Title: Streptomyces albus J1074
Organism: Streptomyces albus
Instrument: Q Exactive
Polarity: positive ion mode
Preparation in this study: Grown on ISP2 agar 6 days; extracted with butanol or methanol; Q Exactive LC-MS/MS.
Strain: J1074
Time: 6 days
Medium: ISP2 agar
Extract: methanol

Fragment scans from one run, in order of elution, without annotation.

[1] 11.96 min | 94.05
strong (>30%): 82.014
medium (5-30%): 80.035 80.945 92.000

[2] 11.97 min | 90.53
strong (>30%): 88.005
medium (5-30%): 84.946 87.005

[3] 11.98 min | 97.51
strong (>30%): 86.007
medium (5-30%): 88.953 90.948 95.012

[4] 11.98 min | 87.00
strong (>30%): 83.080 85.007

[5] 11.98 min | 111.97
strong (>30%): 88.953 89.002 111.969
medium (5-30%): 88.005 98.008 102.022 107.001
weak (<5%): 84.012 106.963

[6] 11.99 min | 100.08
strong (>30%): 100.076
medium (5-30%): 83.086 88.005 89.003 98.008
weak (<5%): 81.946 82.066 97.010 98.060

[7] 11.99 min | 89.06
strong (>30%): 87.005

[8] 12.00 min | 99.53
strong (>30%): 81.070
medium (5-30%): 88.005
weak (<5%): 82.074 85.040 97.010
